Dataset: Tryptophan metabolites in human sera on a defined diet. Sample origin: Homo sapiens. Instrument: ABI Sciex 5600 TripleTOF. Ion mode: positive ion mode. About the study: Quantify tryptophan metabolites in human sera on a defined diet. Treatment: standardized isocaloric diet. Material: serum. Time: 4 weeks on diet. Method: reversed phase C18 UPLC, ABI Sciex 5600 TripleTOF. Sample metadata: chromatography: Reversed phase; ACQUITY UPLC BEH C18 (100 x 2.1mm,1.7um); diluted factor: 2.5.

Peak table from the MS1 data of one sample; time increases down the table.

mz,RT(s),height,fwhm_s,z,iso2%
336.168,442,1.4e2,16,-,-
132.077,442,1.3e2,23,-,-
234.119,442,1.1e2,21,-,-
140.001,442,1.1e2,32,-,-
371.355,442,1.1e2,23,-,-
170.136,442,9.9e1,28,-,-
355.153,442,9.7e1,18,-,-
160.978,442,9.7e1,30,-,-
195.089,442,9.2e1,18,-,-
154.102,442,7.9e1,18,-,-
127.088,442,6.9e1,18,-,-
165.109,442,6.9e1,21,-,-
158.131,442,6.8e1,16,-,-
195.120,444,2.9e2,14,-,-
109.111,444,1.7e2,11,-,-
155.097,444,8.6e1,30,-,-
201.097,444,7.6e1,21,-,-
358.243,444,7.0e1,23,-,-
108.971,444,4.6e1,48,-,-
251.117,444,4.2e1,18,-,-
60.084,444,3.2e1,18,-,-
155.122,446,1.4e2,30,-,-
134.082,446,1.2e2,7,-,-
105.079,446,7.3e1,9,-,-
55.011,449,2.7e2,16,-,-
237.137,449,7.2e1,16,-,-
116.081,449,5.4e1,55,-,-
181.950,449,4.7e1,28,-,-
102.063,449,3.5e1,28,-,-
220.137,451,2.4e2,18,-,-
186.169,451,2.1e2,21,-,-
327.114,451,2.0e2,14,-,-
101.067,451,1.3e2,14,-,-
111.053,451,1.1e2,12,-,-
195.139,451,8.6e1,21,-,-
171.099,451,8.1e1,32,-,-
183.120,451,5.6e1,28,-,-
179.089,451,4.6e1,23,-,-
310.238,453,3.3e2,18,-,-
84.003,453,1.5e2,53,-,-
125.973,453,9.7e1,23,-,-
83.055,453,5.6e1,60,-,-
130.020,453,4.1e1,53,-,-
197.137,455,3.7e2,11,-,-
190.952,455,3.5e2,46,-,-
139.123,455,2.5e2,16,-,-
234.010,455,2.4e2,9,-,-
262.888,455,2.3e2,7,-,-
258.916,455,2.1e2,16,-,-
132.013,455,2.1e2,11,-,-
91.060,455,2.0e2,16,-,-
128.076,455,1.9e2,11,-,-
169.139,455,1.8e2,9,-,-
143.947,455,1.7e2,21,-,-
119.097,455,1.6e2,23,-,-
100.084,455,1.6e2,9,-,-
138.990,455,1.5e2,9,-,-
158.136,455,1.5e2,11,-,-
305.190,455,1.4e2,11,-,-
371.361,455,1.3e2,9,-,-
172.152,455,1.1e2,11,-,-
111.090,455,1.1e2,23,-,-
156.116,455,1.1e2,14,-,-
270.311,455,8.6e1,25,-,-
115.098,455,5.6e1,30,-,-
195.120,460,1.9e2,18,-,-
123.091,460,1.5e2,9,-,-
151.090,460,1.2e2,23,-,-
141.106,460,1.1e2,16,-,-
157.097,460,1.0e2,32,-,-
371.143,460,8.3e1,14,-,-
239.184,460,8.1e1,18,-,-
309.239,460,7.6e1,18,-,-
171.014,460,7.4e1,46,-,-
355.111,460,6.4e1,18,-,-
217.882,460,5.4e1,14,-,-
111.126,460,5.2e1,44,-,-
185.004,460,5.0e1,37,-,-
361.263,462,5.6e1,14,-,-
125.071,462,3.3e1,18,-,-
183.096,467,1.4e2,18,-,-
155.061,467,8.4e1,14,-,-
141.996,467,3.8e1,9,-,-
205.082,469,1.3e2,14,-,-
225.981,469,1.0e2,34,-,-
81.944,469,9.5e1,32,-,-
351.346,469,8.2e1,14,-,-
325.199,469,7.9e1,18,-,-
124.049,469,6.8e1,23,-,-
123.127,469,6.8e1,32,-,-
102.963,469,6.2e1,32,-,-
163.956,469,5.6e1,14,-,-
144.010,469,5.3e1,53,-,-
305.193,469,4.6e1,25,-,-
143.973,472,2.5e2,37,-,-
235.195,472,1.1e2,30,-,-
179.125,472,9.8e1,46,-,-
140.000,472,7.7e1,30,-,-
221.177,472,7.1e1,14,-,-
96.052,472,6.4e1,39,-,-
